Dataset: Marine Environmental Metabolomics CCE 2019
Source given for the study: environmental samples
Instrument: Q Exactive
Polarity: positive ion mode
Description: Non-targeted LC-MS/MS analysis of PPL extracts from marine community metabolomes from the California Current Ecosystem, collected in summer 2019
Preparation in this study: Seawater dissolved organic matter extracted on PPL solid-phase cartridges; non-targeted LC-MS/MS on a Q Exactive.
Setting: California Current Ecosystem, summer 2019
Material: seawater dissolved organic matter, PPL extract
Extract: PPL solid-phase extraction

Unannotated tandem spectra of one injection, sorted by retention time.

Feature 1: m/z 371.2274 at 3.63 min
89.060,100.0
354.119,75.7
336.113,72.7
307.119,58.9
261.112,54.2
133.086,53.8
289.107,50.7
353.123,49.3
247.096,49.0
335.114,47.4

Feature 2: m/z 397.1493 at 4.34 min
333.135,100.0
397.154,98.4
379.137,93.5
84.081,91.7
315.123,87.7
81.070,80.5
361.127,79.5
380.132,75.6
273.113,73.7
287.129,69.9

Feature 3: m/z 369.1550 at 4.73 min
369.152,100.0
351.147,77.3
245.117,74.8
352.143,67.2
305.140,64.8
333.134,60.6
231.101,59.9
287.128,58.1
334.134,57.6
337.139,55.5

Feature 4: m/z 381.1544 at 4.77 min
363.145,100.0
317.139,86.0
349.139,80.2
345.134,76.6
257.117,65.8
215.106,59.2
229.122,59.0
271.133,57.8
299.129,52.1
157.101,51.5

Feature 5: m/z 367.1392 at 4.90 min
303.124,100.0
367.142,96.3
349.130,82.0
215.107,74.6
243.101,71.7
257.117,68.3
201.091,63.3
289.109,60.9
331.155,58.8
81.070,58.6

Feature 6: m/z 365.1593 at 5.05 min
347.152,100.0
301.145,80.1
333.144,78.1
241.122,64.8
227.106,61.5
259.134,55.4
329.139,55.2
319.156,53.1
283.133,51.5
255.138,49.7

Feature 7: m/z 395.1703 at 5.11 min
377.165,100.0
395.176,89.2
331.155,74.5
84.081,72.9
359.147,69.2
271.133,60.7
313.144,60.2
285.149,56.3
299.128,55.4
317.140,55.3

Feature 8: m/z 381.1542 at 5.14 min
138.055,100.0
363.145,90.2
381.160,77.8
317.139,69.7
303.126,58.3
345.134,57.3
349.138,56.3
229.122,55.7
257.118,50.4
215.107,46.7

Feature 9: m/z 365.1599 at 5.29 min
365.163,100.0
347.150,95.0
301.145,66.2
241.122,57.6
319.155,55.2
287.129,51.3
255.138,47.9
329.139,47.8
227.107,45.7
333.142,45.6

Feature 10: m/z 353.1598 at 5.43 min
335.150,100.0
289.144,91.5
229.122,83.7
353.163,81.4
317.139,79.5
275.128,74.1
271.133,65.9
215.107,63.2
187.112,61.8
307.155,61.7

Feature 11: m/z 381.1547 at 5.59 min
381.155,100.0
303.124,98.8
317.139,97.7
84.081,92.6
363.141,90.3
257.118,88.3
229.122,74.8
275.129,74.7
215.107,74.3
285.113,71.8

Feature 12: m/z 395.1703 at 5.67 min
331.155,100.0
395.174,95.6
377.160,92.8
359.150,92.2
271.134,92.1
317.139,85.0
299.129,83.0
229.122,72.8
257.117,72.6
363.153,69.2

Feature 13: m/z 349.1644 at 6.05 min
349.167,100.0
331.155,83.2
164.071,67.8
303.160,64.8
285.149,55.9
81.071,54.2
271.134,49.2
243.138,49.0
257.153,47.7
313.144,42.6

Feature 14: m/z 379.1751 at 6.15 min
379.176,100.0
361.165,74.8
81.071,73.5
315.159,71.8
301.144,66.3
343.154,64.6
255.138,57.9
241.122,52.2
273.148,51.3
227.107,49.5

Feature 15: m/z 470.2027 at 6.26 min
184.074,100.0
435.157,97.5
375.144,78.9
403.135,74.7
389.158,63.8
421.146,60.5
357.133,54.2
329.138,52.8
417.143,50.7
357.171,46.6

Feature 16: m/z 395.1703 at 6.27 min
84.081,100.0
81.071,92.0
93.071,67.7
377.158,56.7
317.139,56.5
229.122,54.3
395.171,53.0
105.070,52.3
95.086,52.1
257.117,50.9

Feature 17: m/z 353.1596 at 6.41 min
114.092,100.0
275.128,80.5
81.070,71.3
229.122,63.8
217.155,57.0
215.107,54.5
289.144,53.8
173.096,53.4
187.112,52.7
335.149,51.9

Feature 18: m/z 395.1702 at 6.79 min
317.139,100.0
395.169,94.0
229.122,91.0
257.118,85.6
299.128,84.6
271.133,77.6
377.157,77.0
363.145,76.7
285.113,71.6
215.107,68.1

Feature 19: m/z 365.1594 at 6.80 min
93.070,100.0
81.071,94.8
135.117,91.2
84.081,83.9
107.086,75.4
365.160,71.6
95.086,59.8
347.149,53.7
287.128,50.4
227.107,49.2

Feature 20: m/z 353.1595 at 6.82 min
353.158,100.0
81.071,98.5
215.107,81.6
107.086,79.6
93.070,73.6
275.128,72.7
229.122,66.1
261.112,61.1
187.112,60.4
233.117,59.9

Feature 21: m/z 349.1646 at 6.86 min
349.165,100.0
81.071,92.5
331.154,65.8
107.086,53.9
285.149,53.1
243.138,52.6
303.159,51.8
229.122,48.4
93.070,48.4
271.133,47.8

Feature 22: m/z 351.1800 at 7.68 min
81.070,100.0
351.180,95.1
332.738,84.1
333.170,79.1
95.086,70.6
273.149,66.6
93.070,60.3
333.239,58.4
231.137,51.2
185.132,48.8

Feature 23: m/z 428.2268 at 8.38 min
428.233,100.0
379.178,69.9
361.165,65.2
81.070,61.7
333.170,60.2
393.192,58.9
301.144,49.3
84.081,48.5
273.149,40.1
329.138,39.0

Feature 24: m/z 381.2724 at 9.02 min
381.271,100.0
229.123,19.8
173.096,19.3
243.138,19.1
151.076,19.0
119.086,18.6
81.070,18.6
289.143,17.5
225.128,16.5
93.070,15.4

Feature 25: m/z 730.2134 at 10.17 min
184.073,100.0
86.097,19.8
104.107,12.0
125.000,10.2

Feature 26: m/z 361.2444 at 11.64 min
361.245,100.0
104.968,14.3
122.979,10.8
85.102,1.6
102.953,1.6

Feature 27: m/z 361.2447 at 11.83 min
361.245,100.0
104.968,13.0
122.979,11.3
85.102,2.1
102.953,1.7

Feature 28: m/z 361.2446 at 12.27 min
361.244,100.0
104.968,12.0
122.979,10.1
85.102,1.9
102.953,1.1

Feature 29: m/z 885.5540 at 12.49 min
885.559,100.0
85.029,18.6
657.344,16.8
631.330,15.6
495.289,9.4
405.138,9.1
97.029,8.2
584.693,7.5
671.647,7.2
159.050,6.1
